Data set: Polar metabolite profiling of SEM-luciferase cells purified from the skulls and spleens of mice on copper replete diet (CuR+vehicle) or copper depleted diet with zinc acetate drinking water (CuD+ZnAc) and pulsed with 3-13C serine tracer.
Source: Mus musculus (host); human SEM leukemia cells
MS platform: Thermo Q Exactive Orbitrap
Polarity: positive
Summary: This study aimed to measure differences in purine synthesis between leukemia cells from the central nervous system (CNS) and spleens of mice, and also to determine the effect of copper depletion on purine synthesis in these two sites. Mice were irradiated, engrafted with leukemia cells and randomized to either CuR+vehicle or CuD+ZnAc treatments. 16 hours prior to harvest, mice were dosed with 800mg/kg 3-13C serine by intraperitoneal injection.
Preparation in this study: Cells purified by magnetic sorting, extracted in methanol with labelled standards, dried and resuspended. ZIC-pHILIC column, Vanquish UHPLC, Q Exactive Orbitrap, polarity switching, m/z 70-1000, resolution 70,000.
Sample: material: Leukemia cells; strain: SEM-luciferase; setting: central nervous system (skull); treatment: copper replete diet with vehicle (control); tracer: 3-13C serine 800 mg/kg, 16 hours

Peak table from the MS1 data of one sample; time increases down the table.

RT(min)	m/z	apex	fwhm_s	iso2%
3.09	440.332	2.5e5	38	-
3.09	396.309	2.2e5	10	-
3.09	352.289	2.0e5	40	-
3.09	384.291	1.9e5	11	-
3.09	222.028	1.6e5	8	-
3.09	137.070	1.5e5	8	-
3.11	816.899	1.3e6	40	-
3.11	449.941	9.1e5	30	-
3.11	71.938	4.3e5	84	-
3.11	281.130	3.5e5	62	-
3.11	743.507	2.6e5	28	-
3.11	304.288	2.2e5	44	-
3.11	245.059	1.9e5	7	-
3.11	244.148	1.5e5	7	-
3.13	197.127	1.4e6	16	-
3.13	843.917	7.3e5	21	-
3.13	445.910	4.5e5	30	-
3.13	412.914	3.8e5	39	-
3.13	750.374	3.7e5	14	-
3.13	168.065	3.3e5	21	-
3.13	242.095	2.2e5	15	-
3.13	239.123	2.1e5	36	-
3.13	163.075	2.0e5	49	-
3.13	377.243	1.7e5	16	-
3.13	174.112	1.7e5	11	-
3.13	90.177	1.6e5	38	-
3.15	264.071	2.4e5	15	-
3.15	522.321	2.2e5	10	-
3.15	253.185	2.0e5	11	-
3.15	468.360	2.0e5	36	-
3.15	309.215	1.9e5	15	-
3.15	605.322	1.9e5	7	-
3.15	403.096	1.9e5	31	-
3.17	71.939	5.6e5	78	-
3.17	696.404	2.5e5	16	-
3.17	72.050	2.5e5	62	-
3.17	72.049	2.0e5	63	-
3.17	751.514	1.9e5	17	-
3.17	297.123	1.9e5	47	-
3.17	274.157	1.7e5	15	-
3.17	716.523	1.6e5	6	-
3.17	174.075	1.4e5	10	-
3.17	333.320	1.4e5	10	-
3.21	150.054	2.3e5	14	-
3.21	360.345	1.8e5	14	-
3.22	203.102	3.0e5	19	-
3.22	186.148	1.6e5	23	-
3.24	216.193	2.0e5	30	-
3.24	417.985	1.9e5	9	-
3.24	109.101	1.8e5	25	-
3.24	142.086	1.6e5	13	-
3.26	113.070	1.2e6	14	-
3.26	491.953	7.0e5	37	-
3.26	241.088	2.4e5	11	-
3.26	156.101	2.0e5	29	-
3.26	169.060	1.7e5	72	-
3.26	163.132	1.5e5	15	-
3.26	242.207	1.4e5	6	-
3.28	131.033	4.3e5	13	-
3.28	150.026	2.8e5	108	-
3.28	368.406	2.0e5	26	-
3.28	123.080	1.7e5	23	-
3.28	165.017	1.4e5	9	-
3.28	814.656	1.3e5	8	-
3.30	337.017	7.9e5	6	-
3.30	213.085	1.3e5	7	-
3.32	255.037	1.4e6	6	-
3.32	112.086	9.8e5	5	-
3.32	268.096	4.9e5	18	-
3.32	245.188	2.6e5	49	-
3.32	371.208	1.8e5	11	-
3.32	235.003	1.6e5	7	-
3.32	905.565	1.5e5	9	-
3.32	168.010	1.5e5	14	-
3.32	75.055	1.4e5	14	-
3.32	165.113	1.4e5	9	-
3.34	127.086	4.0e5	17	-
3.34	790.527	2.6e5	22	-
3.34	345.215	2.3e5	16	-
3.34	203.061	2.0e5	60	-
3.34	274.266	1.9e5	5	-
3.34	648.224	1.7e5	8	-
3.34	502.213	1.6e5	15	-
3.34	627.500	1.4e5	5	-
3.34	81.394	1.4e5	18	-
3.36	146.117	4.2e5	33	-
3.36	421.312	2.1e5	49	-
3.36	414.020	1.9e5	13	-
3.36	290.259	1.4e5	7	-
3.36	136.111	1.2e5	10	-
3.38	257.107	2.3e5	11	-
3.38	246.108	1.9e5	36	-
3.38	230.134	1.8e5	14	-
3.38	112.050	1.6e5	21	-
3.38	155.081	1.3e5	9	-
3.38	336.296	1.2e5	9	-
3.40	184.096	6.6e5	55	-
3.40	215.136	4.0e5	57	-
3.40	220.103	3.2e5	52	-
3.40	173.132	1.8e5	17	-
